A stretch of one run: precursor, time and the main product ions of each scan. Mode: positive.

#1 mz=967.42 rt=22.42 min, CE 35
[pic 338.92 / 1000 | pic 624.43 / 874]

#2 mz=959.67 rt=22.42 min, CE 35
[pic 787.17 / 302 | pic 810.31 / 648 | pic 915.73 / 1000]

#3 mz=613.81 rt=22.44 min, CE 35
[pic 570.13 / 1000]

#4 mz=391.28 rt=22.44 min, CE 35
[pic 148.76 / 1000 | pic 150.01 / 238 | pic 167.39 / 879 | pic 261.86 / 309 | pic 263.45 / 99 | pic 279.12 / 141 | pic 280.13 / 149]

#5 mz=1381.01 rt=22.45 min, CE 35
[pic 873.43 / 1000]

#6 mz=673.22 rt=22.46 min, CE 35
[pic 625.27 / 985 | pic 642.98 / 1000 | pic 665.25 / 587]

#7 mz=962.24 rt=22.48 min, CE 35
[pic 271.45 / 542 | pic 443.39 / 1000]

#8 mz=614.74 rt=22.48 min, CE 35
[pic 268.51 / 1000 | pic 287.11 / 803 | pic 357.87 / 552]

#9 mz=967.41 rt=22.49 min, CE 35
[pic 462.57 / 1000]

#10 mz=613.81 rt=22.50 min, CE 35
[pic 326.87 / 406 | pic 567.29 / 1000 | pic 574.79 / 298]

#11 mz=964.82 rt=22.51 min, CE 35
[pic 807.32 / 1000]

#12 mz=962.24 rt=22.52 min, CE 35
[pic 859.53 / 1000]

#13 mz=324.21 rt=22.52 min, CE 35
[pic 213.20 / 18 | pic 268.20 / 317 | pic 269.16 / 1000 | pic 297.88 / 12 | pic 307.20 / 27]

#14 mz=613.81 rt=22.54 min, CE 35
[pic 235.11 / 1000]

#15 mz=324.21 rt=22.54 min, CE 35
[pic 185.14 / 20 | pic 267.25 / 12 | pic 268.21 / 176 | pic 269.24 / 1000 | pic 297.30 / 22 | pic 307.06 / 29]

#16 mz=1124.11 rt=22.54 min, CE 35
[pic 1088.28 / 484 | pic 1091.11 / 1000]

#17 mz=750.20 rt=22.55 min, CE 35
[pic 713.94 / 938 | pic 731.68 / 1000]

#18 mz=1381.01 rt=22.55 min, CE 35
[pic 1094.14 / 1000]

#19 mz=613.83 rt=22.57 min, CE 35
[pic 329.35 / 1000 | pic 551.16 / 409]

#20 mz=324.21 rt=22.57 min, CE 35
[pic 169.21 / 29 | pic 268.09 / 218 | pic 269.23 / 1000 | pic 302.69 / 11 | pic 307.20 / 12]

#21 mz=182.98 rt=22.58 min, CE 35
[pic 122.99 / 13 | pic 141.85 / 1000 | pic 159.68 / 27 | pic 164.94 / 22]

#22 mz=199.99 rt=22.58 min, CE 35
[pic 83.17 / 71 | pic 97.86 / 91 | pic 112.20 / 47 | pic 120.76 / 16 | pic 121.84 / 75 | pic 158.94 / 1000 | pic 182.01 / 58]

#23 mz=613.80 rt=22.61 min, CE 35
[pic 474.36 / 540 | pic 488.76 / 1000]

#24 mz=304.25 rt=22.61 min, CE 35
[pic 199.30 / 129 | pic 256.25 / 65 | pic 262.93 / 342 | pic 263.80 / 48 | pic 281.83 / 82 | pic 284.06 / 99 | pic 286.73 / 1000]

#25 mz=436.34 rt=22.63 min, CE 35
[pic 278.78 / 102 | pic 389.81 / 49 | pic 391.11 / 1000 | pic 394.96 / 28 | pic 428.49 / 47]

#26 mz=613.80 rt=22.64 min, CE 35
[pic 323.23 / 388 | pic 354.06 / 542 | pic 455.17 / 86 | pic 492.11 / 283 | pic 521.57 / 714 | pic 568.87 / 261 | pic 595.93 / 1000]

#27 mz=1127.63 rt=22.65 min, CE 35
[pic 666.70 / 1000]

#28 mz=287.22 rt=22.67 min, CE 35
[pic 111.12 / 195 | pic 161.34 / 277 | pic 188.94 / 317 | pic 199.23 / 754 | pic 221.18 / 501 | pic 223.03 / 430 | pic 225.05 / 328 | pic 231.17 / 110 | pic 240.99 / 429 | pic 269.15 / 1000 | pic 270.72 / 122]

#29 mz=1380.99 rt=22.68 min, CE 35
[pic 845.71 / 1000]

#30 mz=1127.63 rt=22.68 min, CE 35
[pic 518.50 / 190 | pic 570.44 / 963 | pic 1045.13 / 308 | pic 1119.06 / 1000]

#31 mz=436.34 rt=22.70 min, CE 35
[pic 123.46 / 17 | pic 148.80 / 53 | pic 373.27 / 51 | pic 390.64 / 340 | pic 391.25 / 1000 | pic 391.87 / 54 | pic 412.73 / 21]

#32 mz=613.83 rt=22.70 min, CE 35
[pic 455.38 / 881 | pic 521.93 / 1000 | pic 578.43 / 652 | pic 613.98 / 927]

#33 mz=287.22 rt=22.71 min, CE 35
[pic 125.01 / 192 | pic 161.26 / 333 | pic 186.95 / 525 | pic 198.93 / 157 | pic 209.11 / 256 | pic 214.28 / 547 | pic 223.05 / 176 | pic 255.31 / 245 | pic 269.16 / 1000]

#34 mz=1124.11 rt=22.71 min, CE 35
[pic 650.50 / 689 | pic 767.07 / 1000 | pic 992.04 / 628]

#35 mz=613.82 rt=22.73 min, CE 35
[pic 533.74 / 439 | pic 573.60 / 575 | pic 598.11 / 1000]

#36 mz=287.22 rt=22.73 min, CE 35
[pic 152.24 / 388 | pic 161.09 / 117 | pic 162.68 / 94 | pic 199.07 / 252 | pic 215.00 / 176 | pic 221.02 / 229 | pic 223.17 / 289 | pic 225.07 / 1000 | pic 227.29 / 521 | pic 232.71 / 105 | pic 246.22 / 285 | pic 259.81 / 346 | pic 269.30 / 364]

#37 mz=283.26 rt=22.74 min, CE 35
[pic 82.90 / 93 | pic 109.16 / 327 | pic 133.08 / 107 | pic 134.95 / 207 | pic 149.03 / 160 | pic 151.15 / 99 | pic 163.09 / 210 | pic 164.91 / 104 | pic 177.01 / 121 | pic 213.01 / 361 | pic 241.55 / 210 | pic 247.10 / 300 | pic 260.06 / 91 | pic 265.15 / 1000]

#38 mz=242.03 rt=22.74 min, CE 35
[pic 197.30 / 25 | pic 200.87 / 1000 | pic 224.01 / 213]

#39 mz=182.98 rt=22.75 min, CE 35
[pic 138.76 / 12 | pic 141.81 / 1000 | pic 159.80 / 42 | pic 165.14 / 17]

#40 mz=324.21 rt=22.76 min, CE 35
[pic 212.07 / 22 | pic 268.15 / 1000 | pic 308.11 / 13]

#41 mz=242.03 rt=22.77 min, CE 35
[pic 111.07 / 14 | pic 129.31 / 28 | pic 135.20 / 95 | pic 141.86 / 31 | pic 197.22 / 71 | pic 200.96 / 1000 | pic 206.28 / 29 | pic 218.72 / 110 | pic 221.82 / 33 | pic 223.35 / 93 | pic 224.23 / 44 | pic 225.13 / 18]

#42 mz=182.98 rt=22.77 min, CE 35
[pic 141.91 / 1000 | pic 159.75 / 22 | pic 165.28 / 13]

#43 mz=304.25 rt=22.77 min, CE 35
[pic 77.51 / 183 | pic 164.07 / 546 | pic 262.99 / 602 | pic 264.06 / 591 | pic 280.97 / 141 | pic 286.97 / 1000]

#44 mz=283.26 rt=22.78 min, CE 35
[pic 88.93 / 99 | pic 90.88 / 65 | pic 121.23 / 78 | pic 125.17 / 122 | pic 129.24 / 66 | pic 132.89 / 230 | pic 135.05 / 65 | pic 169.18 / 62 | pic 177.00 / 91 | pic 183.32 / 102 | pic 213.20 / 158 | pic 236.82 / 165 | pic 247.29 / 163 | pic 265.32 / 1000]

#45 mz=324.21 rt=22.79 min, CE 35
[pic 212.04 / 25 | pic 268.16 / 1000]

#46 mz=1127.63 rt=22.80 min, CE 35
[pic 433.95 / 1000]

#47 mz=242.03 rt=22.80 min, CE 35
[pic 82.58 / 33 | pic 134.72 / 80 | pic 188.24 / 21 | pic 195.27 / 51 | pic 197.62 / 95 | pic 200.88 / 1000 | pic 205.08 / 68 | pic 207.18 / 54 | pic 210.02 / 103 | pic 210.95 / 19 | pic 223.27 / 38 | pic 224.23 / 49 | pic 242.03 / 81]

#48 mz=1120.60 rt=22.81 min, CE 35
[pic 441.64 / 1000 | pic 485.01 / 896 | pic 1110.33 / 740]

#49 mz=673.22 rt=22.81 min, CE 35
[pic 520.75 / 496 | pic 536.97 / 1000 | pic 548.26 / 494 | pic 654.94 / 401 | pic 664.47 / 436]

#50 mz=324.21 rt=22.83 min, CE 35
[pic 212.21 / 20 | pic 268.15 / 1000 | pic 278.91 / 18]

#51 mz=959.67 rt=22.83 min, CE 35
[pic 893.47 / 1000 | pic 911.48 / 455]

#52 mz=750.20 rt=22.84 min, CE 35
[pic 215.80 / 1000 | pic 445.20 / 393 | pic 720.15 / 166 | pic 731.99 / 204 | pic 735.51 / 650]

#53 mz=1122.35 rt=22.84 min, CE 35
[pic 473.29 / 285 | pic 554.04 / 73 | pic 584.97 / 73 | pic 667.69 / 49 | pic 746.24 / 178 | pic 779.68 / 96 | pic 878.32 / 203 | pic 889.92 / 1000 | pic 971.31 / 122 | pic 990.18 / 678 | pic 991.56 / 336 | pic 1096.40 / 309 | pic 1122.14 / 829]

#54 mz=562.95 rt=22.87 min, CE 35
[pic 545.65 / 1000]

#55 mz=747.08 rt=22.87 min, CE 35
[pic 268.02 / 872 | pic 675.00 / 1000 | pic 708.65 / 458 | pic 726.63 / 907]

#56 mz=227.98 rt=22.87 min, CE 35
[pic 129.99 / 26 | pic 135.90 / 24 | pic 186.98 / 1000 | pic 193.09 / 17 | pic 210.02 / 91 | pic 211.14 / 56]

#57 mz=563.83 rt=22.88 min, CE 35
[pic 329.26 / 358 | pic 423.08 / 1000 | pic 493.61 / 455]

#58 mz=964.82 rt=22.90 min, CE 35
[pic 838.41 / 1000 | pic 886.88 / 696]

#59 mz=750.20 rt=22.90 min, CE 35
[pic 638.27 / 298 | pic 690.94 / 1000 | pic 693.32 / 406]

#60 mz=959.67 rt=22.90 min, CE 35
[pic 776.01 / 1000 | pic 817.80 / 904]

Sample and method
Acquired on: LTQ-FT (Thermo Fisher Scientific)
Sample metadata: blank injection
Title: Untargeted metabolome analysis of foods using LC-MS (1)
